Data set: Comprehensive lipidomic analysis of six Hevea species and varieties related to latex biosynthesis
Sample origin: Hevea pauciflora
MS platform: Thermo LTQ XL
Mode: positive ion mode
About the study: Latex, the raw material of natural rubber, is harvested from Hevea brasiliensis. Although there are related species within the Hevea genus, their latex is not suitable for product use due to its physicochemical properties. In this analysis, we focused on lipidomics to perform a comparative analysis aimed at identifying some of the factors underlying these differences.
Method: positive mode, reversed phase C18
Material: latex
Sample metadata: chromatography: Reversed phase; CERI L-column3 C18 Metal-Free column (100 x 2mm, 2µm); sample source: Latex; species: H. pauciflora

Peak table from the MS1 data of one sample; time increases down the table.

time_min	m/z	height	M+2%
7.97	503.1	6.7e3	-
7.97	415.1	2.3e3	-
7.98	487.3	3.0e3	-
8.01	341.1	3.9e3	-
8.01	596.2	2.5e3	-
8.10	415.1	2.2e3	-
8.13	583.2	3.8e3	-
8.16	415.0	6.4e3	-
8.16	503.1	6.2e3	-
8.16	429.1	4.3e3	-
8.19	356.2	1.7e3	-
8.22	341.1	4.5e3	-
8.25	219.1	2.2e3	-
8.26	504.1	2.0e3	-
8.27	762.3	3.8e3	-
8.27	203.1	1.6e3	-
8.30	639.2	2.4e3	-
8.31	299.1	5.2e3	-
8.34	504.1	2.5e3	-
8.37	415.1	2.3e3	-
8.44	503.1	6.6e3	-
8.44	1129.9	6.1e3	-
8.44	341.1	5.4e3	-
8.45	595.2	6.9e3	-
8.46	415.1	2.2e3	-
8.51	1163.6	2.3e3	-
8.53	203.2	2.1e3	-
8.54	401.1	2.7e3	-
8.55	223.1	4.2e3	-
8.58	221.1	4.4e3	-
8.58	341.1	4.4e3	-
8.58	359.0	4.3e3	-
8.59	487.3	4.2e3	-
8.61	497.2	2.2e3	-
8.63	221.1	3.3e3	-
8.73	791.4	4.2e3	-
8.76	341.1	4.8e3	-
8.76	331.2	2.4e3	-
8.77	528.4	3.0e3	-
8.79	531.4	2.8e3	-
8.79	219.2	2.6e3	-
8.83	596.2	4.6e3	-
8.86	763.4	2.4e3	-
8.90	281.1	2.1e3	-
8.90	746.3	2.0e3	-
8.91	790.4	7.6e3	-
8.91	1129.9	5.5e3	-
8.95	767.3	3.0e3	-
8.96	341.1	5.3e3	-
8.96	429.1	4.1e3	-
8.98	595.2	7.9e3	-
8.98	299.1	4.9e3	-
8.99	532.4	6.6e3	-
9.00	415.1	5.4e3	-
9.01	621.1	5.0e3	-
9.01	225.0	3.0e3	-
9.01	583.2	2.4e3	-
9.02	221.1	3.6e3	-
9.03	533.3	2.6e3	-
9.07	1129.9	5.6e3	-
9.07	519.2	2.6e3	-
9.12	557.3	4.3e3	-
9.15	571.4	7.3e3	-
9.15	492.3	7.2e3	-
9.15	717.3	4.4e3	-
9.15	573.3	2.8e3	-
9.15	763.3	2.3e3	-
9.22	649.3	5.8e3	-
9.22	346.3	4.9e3	-
9.22	258.1	4.5e3	-
9.22	550.4	3.6e3	-
9.25	671.3	3.5e3	-
9.25	613.4	2.9e3	-
9.26	745.3	4.9e3	-
9.28	359.0	3.2e3	-
9.28	547.4	2.7e3	-
9.34	341.1	4.6e3	-
9.38	503.1	6.8e3	-
9.38	791.4	4.6e3	-
9.38	639.2	4.2e3	-
9.38	767.3	3.1e3	-
9.43	1031.5	6.1e3	-
9.43	349.2	2.5e3	-
9.43	583.2	2.4e3	-
9.45	596.2	3.3e3	-
9.45	763.4	2.0e3	-
9.46	528.4	3.3e3	-
9.46	519.2	2.6e3	-
9.47	640.2	2.8e3	-
9.47	746.5	2.4e3	-
9.47	415.1	2.0e3	-
9.50	533.4	4.7e3	-
9.50	762.3	4.2e3	-
9.50	331.2	2.9e3	-
9.54	487.3	8.4e3	-
9.54	221.1	2.6e3	-
9.56	341.1	4.7e3	-
9.59	767.3	2.7e3	-
9.62	219.2	2.6e3	-
9.62	504.1	2.2e3	-
9.65	249.1	2.2e3	-
9.67	299.1	5.3e3	-
9.67	281.1	4.7e3	-
9.70	401.1	3.0e3	-
9.70	547.4	2.6e3	-
9.73	1129.9	6.0e3	-
9.77	265.2	5.3e3	-
9.77	299.0	5.0e3	-
9.77	415.1	2.7e3	-
9.78	439.3	7.5e3	-
9.78	371.1	2.3e3	-
9.79	639.2	5.6e3	-
9.79	225.0	3.1e3	-
9.81	621.1	3.5e3	-
9.82	283.3	4.1e3	-
9.82	300.3	3.2e3	-
9.82	504.2	3.1e3	-
9.85	431.2	3.1e3	-
9.85	533.4	2.9e3	-
9.85	209.1	2.2e3	-
9.94	487.3	6.5e3	-
9.94	1146.6	2.8e3	-
9.95	497.2	4.5e3	-
9.95	281.1	3.4e3	-
9.95	349.2	2.3e3	-
10.02	341.1	5.3e3	-
10.02	594.6	3.4e3	-
10.02	331.2	3.3e3	-
10.02	1031.5	2.2e3	-
10.02	203.1	2.2e3	-
10.05	993.4	4.9e3	-
10.06	596.2	3.1e3	-
10.06	1015.4	2.6e3	-
10.08	745.3	4.0e3	-
10.09	359.0	5.2e3	-
10.09	341.1	4.5e3	-
10.09	1259.6	2.1e3	-
10.10	281.0	3.1e3	-
10.13	994.4	3.6e3	-
10.15	532.4	7.2e3	-
10.15	791.4	3.2e3	-
10.15	746.3	2.3e3	-
10.23	1296.6	4.1e3	-
10.23	488.3	2.8e3	-
10.23	209.1	2.8e3	-
10.28	223.1	4.6e3	-
10.33	595.2	6.7e3	-
10.33	311.3	3.1e3	-
10.40	401.1	2.4e3	-
10.42	341.1	5.5e3	-
10.42	415.1	2.6e3	-
10.44	371.1	4.4e3	-
10.56	1260.5	4.1e3	-
10.60	481.3	8.2e3	-
10.60	339.3	7.8e3	-
10.60	429.1	5.3e3	-
10.60	311.3	3.4e3	-
10.60	225.0	2.4e3	-
10.68	415.1	2.8e3	-
10.71	621.2	3.3e3	-
10.73	341.1	6.3e3	-
10.78	221.1	3.9e3	-
10.78	225.1	2.5e3	-
10.78	249.1	2.2e3	-
10.79	1261.6	5.7e3	-
10.79	1146.6	2.5e3	-
10.82	299.1	4.7e3	-
10.82	762.4	2.9e3	-
10.83	341.1	6.4e3	-
10.83	415.1	3.0e3	-
10.85	1286.6	5.9e3	-
10.85	401.1	2.8e3	-
10.89	497.2	5.8e3	-
10.89	281.1	3.5e3	-
10.97	790.4	4.5e3	-
10.97	331.2	2.4e3	-
11.00	256.3	3.6e3	-
11.00	531.3	3.5e3	-
11.00	519.2	3.2e3	-
11.01	341.1	5.9e3	-
11.01	221.1	2.9e3	-
11.01	209.1	2.7e3	-
11.03	702.5	6.8e3	-
11.03	621.2	2.8e3	-
11.07	532.4	3.6e3	-
11.08	401.0	1.7e3	-
11.11	574.5	4.3e3	-
11.12	219.2	2.6e3	-
11.12	698.2	2.3e3	-
11.14	341.1	5.6e3	-
11.17	1146.6	2.9e3	-
11.17	281.1	2.5e3	-
11.20	311.3	2.2e3	-
11.23	453.3	6.9e3	-
11.23	762.3	3.2e3	-
11.24	487.3	3.6e3	-
11.24	401.1	3.1e3	-
11.25	341.1	7.0e3	-
11.26	531.3	2.5e3	-
11.26	263.1	2.3e3	-
11.27	1260.6	4.1e3	-
11.27	225.0	3.1e3	-
11.27	791.3	2.3e3	-
11.30	1010.5	7.4e3	-
11.30	415.1	3.6e3	-
11.30	596.2	3.0e3	-
11.30	576.6	2.1e3	-
11.31	503.1	6.7e3	-
11.34	341.1	5.6e3	-
11.34	331.2	4.1e3	-
11.34	297.0	2.6e3	-
11.34	203.1	2.3e3	-
11.37	349.2	3.4e3	-
11.37	574.6	3.1e3	-
11.42	745.3	4.0e3	-
11.42	415.1	3.1e3	-
11.45	504.1	2.2e3	-
11.48	341.1	6.8e3	-
11.52	223.1	6.4e3	-
11.52	523.3	5.1e3	-
11.52	265.3	3.0e3	-
11.60	309.3	4.5e3	-
11.63	282.3	5.6e3	-
11.64	429.1	6.8e3	-
11.64	225.0	2.5e3	-
11.67	281.1	4.1e3	-
11.67	596.2	2.5e3	-
11.68	359.0	4.4e3	-
11.68	281.1	3.8e3	-
11.68	283.3	2.9e3	-
11.69	687.2	2.6e3	-
11.70	767.3	2.1e3	-
11.71	509.3	2.8e3	-
11.71	356.1	2.5e3	-
11.73	297.1	2.8e3	-
11.74	415.0	6.4e3	-
11.74	299.1	6.1e3	-
11.74	791.3	2.4e3	-
11.75	716.2	5.7e3	-
11.75	519.2	2.5e3	-
11.76	309.3	6.4e3	-
11.76	349.2	2.9e3	-
11.76	225.0	2.1e3	-
11.79	469.4	4.5e3	-
11.79	745.3	3.2e3	-
11.79	489.1	2.0e3	-
11.83	311.3	2.6e3	-
11.86	249.1	3.0e3	-
11.86	219.2	2.9e3	-
11.89	341.1	6.2e3	-
11.90	371.1	6.6e3	-
11.91	504.2	2.0e3	-
11.93	299.1	4.5e3	-
11.93	209.1	2.3e3	-
11.93	231.2	1.8e3	-
11.96	427.1	2.9e3	-
11.96	762.3	2.8e3	-
11.96	506.5	2.5e3	-
12.02	223.1	5.0e3	-
12.03	221.1	2.5e3	-
12.05	554.6	3.5e3	-
12.05	356.1	2.2e3	-
12.09	309.3	6.6e3	-
12.10	745.3	4.2e3	-
12.16	401.1	2.8e3	-
12.16	209.1	2.0e3	-
12.18	1010.5	6.9e3	-
12.18	1010.9	3.6e3	-
12.19	219.2	3.3e3	-
12.19	225.0	2.3e3	-
12.20	519.2	2.7e3	-
12.25	503.1	5.2e3	-
12.27	209.1	3.2e3	-
12.27	1163.7	2.2e3	-
12.28	223.1	6.6e3	-
12.28	791.2	2.6e3	-
12.28	368.4	2.1e3	-
12.29	1129.9	5.9e3	-
12.29	762.3	2.4e3	-
12.33	368.4	3.1e3	-
12.33	281.1	3.1e3	-
12.33	519.2	2.4e3	-
12.34	341.1	5.7e3	-
12.35	415.1	4.9e3	-
12.35	753.4	3.8e3	-
12.38	485.4	3.5e3	-
12.38	401.1	2.8e3	-
12.39	519.2	3.5e3	-
12.39	368.4	2.4e3	-
12.41	445.4	2.1e3	-
12.45	687.2	3.7e3	-
12.53	1135.0	4.7e3	-
12.53	580.6	3.7e3	-
12.53	1135.5	2.8e3	-
12.55	621.2	2.5e3	-
12.59	284.3	5.1e3	-
12.59	737.2	3.3e3	-
12.59	485.4	3.2e3	-
12.60	297.1	3.1e3	-
12.63	445.1	5.0e3	-
12.63	532.4	3.6e3	-
12.65	284.3	5.9e3	-
12.66	341.1	5.6e3	-
12.66	221.1	3.0e3	-
12.67	1106.7	4.0e3	-
12.69	223.1	7.0e3	-
12.69	299.1	5.7e3	-
12.69	791.2	2.8e3	-
12.73	359.0	4.7e3	-
12.76	745.3	3.0e3	-
12.78	762.3	3.4e3	-
12.78	1163.7	1.9e3	-
12.81	1259.6	7.1e3	-
12.82	249.2	2.5e3	-
12.84	534.6	4.4e3	-
12.84	687.2	3.1e3	-
12.85	497.2	4.6e3	-
12.85	427.1	2.3e3	-
12.85	487.3	2.1e3	-
12.88	1258.6	7.9e3	-
12.91	639.2	2.6e3	-
12.94	1146.6	2.8e3	-
12.97	503.1	5.8e3	-
12.97	406.3	2.1e3	-
13.06	489.2	2.8e3	-
13.06	357.0	1.8e3	-
13.09	359.0	6.1e3	-
13.09	349.2	2.2e3	-
13.14	281.1	4.0e3	-
13.14	221.1	2.5e3	-
13.14	225.0	2.5e3	-
13.19	299.1	5.1e3	-
13.19	866.2	3.5e3	-
13.19	1163.7	1.8e3	-
13.20	716.5	5.2e3	-
13.20	209.1	3.6e3	-
13.20	519.2	2.6e3	-
13.22	413.3	4.5e3	-
13.22	519.2	3.1e3	-
13.23	698.2	5.5e3	-
13.23	693.5	5.0e3	-
13.24	865.2	5.2e3	-
13.24	737.2	4.2e3	-
13.24	203.1	2.2e3	-
13.24	415.2	2.0e3	-
13.26	745.3	3.5e3	-
13.26	483.4	3.0e3	-
13.27	716.5	7.1e3	-
13.27	415.1	3.0e3	-
13.27	688.5	2.7e3	-
13.27	694.5	2.5e3	-
13.28	699.4	8.3e3	-
13.28	497.2	3.4e3	-
13.28	560.6	3.4e3	-
13.28	762.3	3.2e3	-
13.28	504.1	2.3e3	-
13.30	341.1	6.6e3	-
13.31	791.2	3.8e3	-
13.33	744.4	3.2e3	-
13.34	1129.9	5.8e3	-
13.34	231.2	2.3e3	-
13.35	221.1	4.1e3	-
13.42	281.1	2.7e3	-
13.45	429.1	5.9e3	-
13.45	281.1	4.3e3	-
13.49	596.2	3.1e3	-
13.51	299.1	5.2e3	-
13.51	401.1	4.2e3	-
13.51	414.3	4.0e3	-
13.56	751.6	8.3e3	-
13.57	209.1	7.5e3	-
13.57	823.6	3.5e3	-
13.58	503.1	6.2e3	-
13.58	393.3	2.9e3	-
13.58	888.7	1.9e3	-
13.62	807.2	2.4e3	-
13.63	231.2	7.4e3	-
13.66	639.2	2.9e3	-
13.66	489.2	1.8e3	-
13.66	211.0	1.3e3	-
13.76	950.6	8.6e3	-
13.76	223.1	6.1e3	-
13.76	700.5	3.9e3	-
13.76	519.2	3.1e3	-
13.76	1038.5	2.8e3	-
13.76	249.1	2.7e3	-
13.81	415.1	3.6e3	-
13.81	297.1	3.1e3	-
13.81	331.2	3.1e3	-
13.81	203.1	1.9e3	-
13.84	341.1	6.2e3	-
13.88	219.2	3.0e3	-
13.88	759.4	2.5e3	-
13.89	445.1	5.6e3	-
13.89	762.3	2.9e3	-
13.94	519.2	3.2e3	-
13.94	297.1	2.7e3	-
13.97	698.2	4.8e3	-
13.97	359.0	4.5e3	-
13.97	562.6	3.8e3	-
